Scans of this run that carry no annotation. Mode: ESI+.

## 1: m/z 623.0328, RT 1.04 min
• m/z: 274.9303 | I: 14
• m/z: 289.9463 | I: 14
• m/z: 331.9621 | I: 20
• m/z: 351.9620 | I: 22
• m/z: 393.9685 | I: 23
• m/z: 413.9765 | I: 19
• m/z: 415.9716 | I: 15
• m/z: 455.9856 | I: 20
• m/z: 475.9965 | I: 24
• m/z: 477.9924 | I: 26
• m/z: 540.0016 | I: 100
• m/z: 540.9927 | I: 16
• m/z: 558.0146 | I: 27
• m/z: 623.0339 | I: 100

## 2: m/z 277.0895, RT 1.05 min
• m/z: 174.8960 | I: 5
• m/z: 180.9248 | I: 5
• m/z: 198.9344 | I: 55
• m/z: 199.9266 | I: 5
• m/z: 215.0280 | I: 5
• m/z: 216.9384 | I: 16
• m/z: 217.9427 | I: 13
• m/z: 234.9521 | I: 100
• m/z: 235.9516 | I: 17
• m/z: 236.9464 | I: 5
• m/z: 240.9415 | I: 7
• m/z: 252.9612 | I: 38
• m/z: 258.9479 | I: 6
• m/z: 277.0892 | I: 5

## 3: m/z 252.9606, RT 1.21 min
• m/z: 166.0471 | I: 18
• m/z: 174.0035 | I: 23
• m/z: 179.9221 | I: 15
• m/z: 198.9248 | I: 38
• m/z: 208.9275 | I: 34
• m/z: 215.9676 | I: 16
• m/z: 216.9363 | I: 34
• m/z: 217.0135 | I: 15
• m/z: 217.9260 | I: 21
• m/z: 222.8848 | I: 16
• m/z: 234.9515 | I: 100
• m/z: 235.9919 | I: 75
• m/z: 237.9889 | I: 54
• m/z: 251.0123 | I: 59

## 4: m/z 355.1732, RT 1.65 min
• m/z: 215.8888 | I: 12
• m/z: 256.9751 | I: 15
• m/z: 258.8916 | I: 32
• m/z: 270.9281 | I: 11
• m/z: 276.9133 | I: 29
• m/z: 282.7295 | I: 12
• m/z: 292.9816 | I: 12
• m/z: 294.9182 | I: 100
• m/z: 297.8793 | I: 16
• m/z: 301.8974 | I: 14
• m/z: 309.9022 | I: 13
• m/z: 312.9330 | I: 35
• m/z: 318.9263 | I: 17
• m/z: 334.9181 | I: 12

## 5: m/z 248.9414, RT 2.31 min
• m/z: 132.9094 | I: 9
• m/z: 167.9196 | I: 10
• m/z: 168.9288 | I: 11
• m/z: 186.9406 | I: 12
• m/z: 213.0696 | I: 5
• m/z: 214.9159 | I: 9
• m/z: 216.0387 | I: 15
• m/z: 227.9475 | I: 11
• m/z: 234.9392 | I: 6
• m/z: 235.9931 | I: 100
• m/z: 237.0069 | I: 11
• m/z: 238.2631 | I: 5
• m/z: 239.0461 | I: 18

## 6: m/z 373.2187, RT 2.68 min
• m/z: 247.9317 | I: 26
• m/z: 254.8561 | I: 19
• m/z: 267.8708 | I: 21
• m/z: 298.9915 | I: 24
• m/z: 299.9844 | I: 22
• m/z: 302.9727 | I: 25
• m/z: 317.9890 | I: 22
• m/z: 318.8535 | I: 24
• m/z: 319.1267 | I: 24
• m/z: 328.9950 | I: 18
• m/z: 336.8787 | I: 32
• m/z: 354.8879 | I: 100
• m/z: 356.8802 | I: 28
• m/z: 364.1091 | I: 20

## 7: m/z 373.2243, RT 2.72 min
• m/z: 254.9274 | I: 35
• m/z: 293.8663 | I: 21
• m/z: 318.8623 | I: 51
• m/z: 319.8626 | I: 20
• m/z: 328.3940 | I: 27
• m/z: 331.2187 | I: 28
• m/z: 332.9262 | I: 21
• m/z: 336.8708 | I: 22
• m/z: 337.8854 | I: 39
• m/z: 346.8678 | I: 26
• m/z: 353.9394 | I: 20
• m/z: 354.8803 | I: 100
• m/z: 355.8789 | I: 25
• m/z: 356.8924 | I: 31

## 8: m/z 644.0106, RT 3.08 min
• m/z: 287.2383 | I: 9
• m/z: 370.8666 | I: 10
• m/z: 373.4490 | I: 11
• m/z: 389.2952 | I: 11
• m/z: 391.8526 | I: 10
• m/z: 423.2990 | I: 10
• m/z: 433.4843 | I: 17
• m/z: 448.8347 | I: 11
• m/z: 457.2666 | I: 11
• m/z: 480.9987 | I: 12
• m/z: 501.7836 | I: 12
• m/z: 529.7944 | I: 9
• m/z: 580.8395 | I: 10
• m/z: 644.0092 | I: 100

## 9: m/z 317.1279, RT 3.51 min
• m/z: 189.0469 | I: 13
• m/z: 201.0398 | I: 15
• m/z: 209.0511 | I: 29
• m/z: 210.0471 | I: 12
• m/z: 227.0584 | I: 55
• m/z: 232.0811 | I: 16
• m/z: 245.0706 | I: 100
• m/z: 246.0697 | I: 15
• m/z: 256.9604 | I: 26
• m/z: 258.9501 | I: 22
• m/z: 263.0881 | I: 26
• m/z: 284.9095 | I: 14
• m/z: 285.1355 | I: 14
• m/z: 296.9139 | I: 15

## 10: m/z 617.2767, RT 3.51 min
• m/z: 211.0948 | I: 8
• m/z: 227.1302 | I: 8
• m/z: 383.1640 | I: 13
• m/z: 384.1785 | I: 7
• m/z: 401.1651 | I: 9
• m/z: 402.1658 | I: 6
• m/z: 413.9713 | I: 9
• m/z: 429.1698 | I: 39
• m/z: 457.1794 | I: 6
• m/z: 475.7910 | I: 6
• m/z: 476.0018 | I: 8
• m/z: 477.9931 | I: 5
• m/z: 540.0053 | I: 7
• m/z: 617.2791 | I: 100

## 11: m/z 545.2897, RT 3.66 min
• m/z: 246.8803 | I: 21
• m/z: 308.0981 | I: 27
• m/z: 332.0429 | I: 22
• m/z: 332.8543 | I: 25
• m/z: 338.8962 | I: 43
• m/z: 369.8711 | I: 20
• m/z: 396.1673 | I: 28
• m/z: 398.7598 | I: 30
• m/z: 402.2425 | I: 21
• m/z: 403.8293 | I: 25
• m/z: 405.2910 | I: 24
• m/z: 411.8364 | I: 30
• m/z: 462.8365 | I: 22
• m/z: 545.2932 | I: 100

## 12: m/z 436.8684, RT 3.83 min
• m/z: 226.8997 | I: 21
• m/z: 253.8903 | I: 24
• m/z: 262.0396 | I: 26
• m/z: 271.9341 | I: 21
• m/z: 283.8990 | I: 30
• m/z: 296.1984 | I: 22
• m/z: 313.2025 | I: 40
• m/z: 331.2130 | I: 100
• m/z: 332.2122 | I: 28
• m/z: 333.0426 | I: 24
• m/z: 343.8192 | I: 25
• m/z: 372.3535 | I: 23
• m/z: 397.8820 | I: 23
• m/z: 415.2067 | I: 21

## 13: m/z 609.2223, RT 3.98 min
• m/z: 263.8381 | I: 18
• m/z: 282.9809 | I: 28
• m/z: 300.9832 | I: 26
• m/z: 312.0380 | I: 29
• m/z: 360.1667 | I: 18
• m/z: 362.2140 | I: 23
• m/z: 382.8199 | I: 19
• m/z: 384.3430 | I: 18
• m/z: 491.2867 | I: 18
• m/z: 527.7862 | I: 24
• m/z: 536.6981 | I: 23
• m/z: 591.2146 | I: 100
• m/z: 607.3696 | I: 21
• m/z: 609.2300 | I: 47

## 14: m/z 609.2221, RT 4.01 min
• m/z: 264.9747 | I: 27
• m/z: 300.9899 | I: 34
• m/z: 309.1759 | I: 35
• m/z: 329.1916 | I: 15
• m/z: 377.8473 | I: 15
• m/z: 427.8358 | I: 16
• m/z: 439.4104 | I: 14
• m/z: 461.8855 | I: 13
• m/z: 493.9325 | I: 14
• m/z: 522.8479 | I: 15
• m/z: 525.7672 | I: 13
• m/z: 591.2098 | I: 100
• m/z: 592.2109 | I: 85
• m/z: 609.2267 | I: 65

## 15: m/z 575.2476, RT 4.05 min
• m/z: 314.8707 | I: 24
• m/z: 341.0523 | I: 31
• m/z: 349.2287 | I: 100
• m/z: 349.9333 | I: 30
• m/z: 350.2393 | I: 37
• m/z: 374.8176 | I: 26
• m/z: 407.8488 | I: 25
• m/z: 412.8460 | I: 27
• m/z: 434.0419 | I: 27
• m/z: 442.8647 | I: 24
• m/z: 453.7565 | I: 24
• m/z: 462.0824 | I: 34
• m/z: 470.8056 | I: 24
• m/z: 572.3139 | I: 32

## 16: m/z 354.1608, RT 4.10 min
• m/z: 181.0096 | I: 13
• m/z: 219.0505 | I: 22
• m/z: 228.0567 | I: 46
• m/z: 264.1281 | I: 24
• m/z: 267.0993 | I: 13
• m/z: 276.9029 | I: 14
• m/z: 293.0459 | I: 17
• m/z: 294.9163 | I: 13
• m/z: 300.3047 | I: 15
• m/z: 300.9080 | I: 14
• m/z: 306.1209 | I: 17
• m/z: 309.1639 | I: 32
• m/z: 329.8859 | I: 13
• m/z: 345.1537 | I: 100

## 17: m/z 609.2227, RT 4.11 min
• m/z: 264.9780 | I: 15
• m/z: 282.9849 | I: 41
• m/z: 291.1667 | I: 10
• m/z: 300.9921 | I: 15
• m/z: 309.1840 | I: 15
• m/z: 325.1673 | I: 16
• m/z: 326.1725 | I: 10
• m/z: 327.1887 | I: 12
• m/z: 573.2092 | I: 9
• m/z: 591.2095 | I: 78
• m/z: 592.2153 | I: 53
• m/z: 593.2170 | I: 16
• m/z: 607.2059 | I: 33
• m/z: 609.2229 | I: 100

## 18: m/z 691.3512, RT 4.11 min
• m/z: 275.9008 | I: 10
• m/z: 285.0536 | I: 9
• m/z: 290.9342 | I: 11
• m/z: 328.6714 | I: 11
• m/z: 355.3319 | I: 10
• m/z: 431.8137 | I: 13
• m/z: 484.6826 | I: 11
• m/z: 491.3857 | I: 10
• m/z: 529.3027 | I: 14
• m/z: 600.2333 | I: 9
• m/z: 631.2034 | I: 11
• m/z: 654.0176 | I: 10
• m/z: 689.3411 | I: 19
• m/z: 691.3506 | I: 100

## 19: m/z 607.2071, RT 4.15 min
• m/z: 204.9511 | I: 4
• m/z: 264.9679 | I: 5
• m/z: 282.9789 | I: 5
• m/z: 307.1536 | I: 12
• m/z: 325.1719 | I: 18
• m/z: 343.1798 | I: 14
• m/z: 381.1923 | I: 4
• m/z: 399.1955 | I: 4
• m/z: 487.2401 | I: 4
• m/z: 547.1823 | I: 5
• m/z: 571.7650 | I: 4
• m/z: 591.2173 | I: 10
• m/z: 603.0164 | I: 4
• m/z: 607.2070 | I: 100

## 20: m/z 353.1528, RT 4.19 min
• m/z: 223.1895 | I: 9
• m/z: 252.9669 | I: 11
• m/z: 259.8875 | I: 16
• m/z: 270.9154 | I: 10
• m/z: 272.1273 | I: 100
• m/z: 273.1285 | I: 23
• m/z: 294.9157 | I: 20
• m/z: 295.1959 | I: 13
• m/z: 307.1590 | I: 41
• m/z: 312.9220 | I: 10
• m/z: 325.1687 | I: 26
• m/z: 333.2636 | I: 11
• m/z: 343.1749 | I: 21
• m/z: 344.1694 | I: 12

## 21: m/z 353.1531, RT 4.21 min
• m/z: 221.1088 | I: 24
• m/z: 226.1131 | I: 16
• m/z: 236.8714 | I: 15
• m/z: 248.1238 | I: 14
• m/z: 266.8910 | I: 15
• m/z: 272.1296 | I: 100
• m/z: 276.9019 | I: 15
• m/z: 284.8773 | I: 13
• m/z: 294.9184 | I: 30
• m/z: 307.1471 | I: 20
• m/z: 325.1708 | I: 35
• m/z: 331.2071 | I: 20
• m/z: 343.1782 | I: 35
• m/z: 353.1483 | I: 19

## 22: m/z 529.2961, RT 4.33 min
• m/z: 189.0557 | I: 10
• m/z: 253.9106 | I: 16
• m/z: 260.9161 | I: 9
• m/z: 262.9174 | I: 8
• m/z: 344.0556 | I: 8
• m/z: 369.3092 | I: 10
• m/z: 383.1443 | I: 9
• m/z: 389.8770 | I: 8
• m/z: 408.8407 | I: 8
• m/z: 431.2840 | I: 8
• m/z: 435.8499 | I: 8
• m/z: 470.7918 | I: 9
• m/z: 506.8225 | I: 9
• m/z: 529.2925 | I: 100

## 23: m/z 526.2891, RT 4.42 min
• m/z: 156.0353 | I: 14
• m/z: 264.1316 | I: 100
• m/z: 275.0333 | I: 11
• m/z: 293.0530 | I: 14
• m/z: 314.9012 | I: 14
• m/z: 327.1811 | I: 11
• m/z: 365.2168 | I: 11
• m/z: 369.1951 | I: 14
• m/z: 374.9534 | I: 15
• m/z: 389.6852 | I: 12
• m/z: 436.9153 | I: 15
• m/z: 508.2867 | I: 40
• m/z: 508.7881 | I: 22
• m/z: 509.2841 | I: 22

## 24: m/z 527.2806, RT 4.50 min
• m/z: 247.8728 | I: 2
• m/z: 268.8733 | I: 2
• m/z: 272.1314 | I: 2
• m/z: 274.1143 | I: 1
• m/z: 304.1278 | I: 2
• m/z: 332.9844 | I: 2
• m/z: 356.2096 | I: 2
• m/z: 365.2217 | I: 3
• m/z: 381.3497 | I: 2
• m/z: 385.2684 | I: 1
• m/z: 429.8202 | I: 1
• m/z: 450.8824 | I: 2
• m/z: 504.7868 | I: 2
• m/z: 527.2801 | I: 100

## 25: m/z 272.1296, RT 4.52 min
• m/z: 189.0620 | I: 80
• m/z: 198.9365 | I: 62
• m/z: 209.0229 | I: 60
• m/z: 216.2637 | I: 77
• m/z: 219.0096 | I: 62
• m/z: 220.8909 | I: 62
• m/z: 223.2046 | I: 100
• m/z: 230.0891 | I: 80
• m/z: 234.9514 | I: 92
• m/z: 243.1387 | I: 83
• m/z: 248.9378 | I: 73
• m/z: 252.2070 | I: 67
• m/z: 261.1324 | I: 83
• m/z: 263.1292 | I: 90

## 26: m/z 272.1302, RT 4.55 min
• m/z: 186.9580 | I: 100
• m/z: 188.0054 | I: 54
• m/z: 201.0188 | I: 52
• m/z: 204.0669 | I: 70
• m/z: 206.8811 | I: 67
• m/z: 211.1016 | I: 80
• m/z: 214.0850 | I: 61
• m/z: 220.9382 | I: 57
• m/z: 221.0993 | I: 54
• m/z: 224.9261 | I: 52
• m/z: 234.9447 | I: 52
• m/z: 239.9388 | I: 52
• m/z: 250.9735 | I: 67
• m/z: 263.1346 | I: 52

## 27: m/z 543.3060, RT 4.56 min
• m/z: 274.8642 | I: 9
• m/z: 276.8546 | I: 9
• m/z: 288.1141 | I: 9
• m/z: 290.0216 | I: 9
• m/z: 331.0911 | I: 9
• m/z: 380.8394 | I: 11
• m/z: 445.0540 | I: 10
• m/z: 448.9264 | I: 11
• m/z: 465.2894 | I: 11
• m/z: 474.2977 | I: 10
• m/z: 509.3083 | I: 10
• m/z: 535.2519 | I: 11
• m/z: 536.2109 | I: 10
• m/z: 543.3114 | I: 100

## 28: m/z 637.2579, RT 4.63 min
• m/z: 246.9504 | I: 29
• m/z: 264.9631 | I: 13
• m/z: 300.9899 | I: 16
• m/z: 319.1909 | I: 14
• m/z: 337.2097 | I: 17
• m/z: 394.2158 | I: 15
• m/z: 405.4322 | I: 14
• m/z: 411.8623 | I: 13
• m/z: 450.7742 | I: 14
• m/z: 619.2443 | I: 100
• m/z: 620.2521 | I: 42
• m/z: 621.2359 | I: 19
• m/z: 635.2382 | I: 23
• m/z: 637.2491 | I: 85

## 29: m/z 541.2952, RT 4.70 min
• m/z: 273.8928 | I: 5
• m/z: 341.8664 | I: 5
• m/z: 359.8522 | I: 6
• m/z: 387.3482 | I: 5
• m/z: 392.8436 | I: 5
• m/z: 393.8236 | I: 5
• m/z: 419.7784 | I: 5
• m/z: 428.8384 | I: 6
• m/z: 452.1828 | I: 6
• m/z: 474.4365 | I: 5
• m/z: 494.7829 | I: 5
• m/z: 512.2761 | I: 5
• m/z: 534.8538 | I: 5
• m/z: 541.2990 | I: 100

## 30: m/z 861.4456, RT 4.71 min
• m/z: 370.1304 | I: 8
• m/z: 420.8108 | I: 10
• m/z: 557.1807 | I: 8
• m/z: 568.1583 | I: 9
• m/z: 583.2233 | I: 9
• m/z: 591.2110 | I: 11
• m/z: 598.7038 | I: 13
• m/z: 617.9631 | I: 10
• m/z: 697.7294 | I: 10
• m/z: 778.9878 | I: 12
• m/z: 783.1387 | I: 8
• m/z: 805.1619 | I: 9
• m/z: 812.6314 | I: 9
• m/z: 861.4470 | I: 100

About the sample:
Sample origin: Cyanobacteria
Mass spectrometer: microTOF LC
Preparation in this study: Crude extracts and 75% and 100% MeOH fractions after C8 chromatography; analysed by LC-MS on a microTOF LC instrument.
Setting: freshwater
Method: microTOF LC
Material: culture extract
Title: Freshwater Cyanobacteria Crudes and Fractions University of Hawaii at Manoa
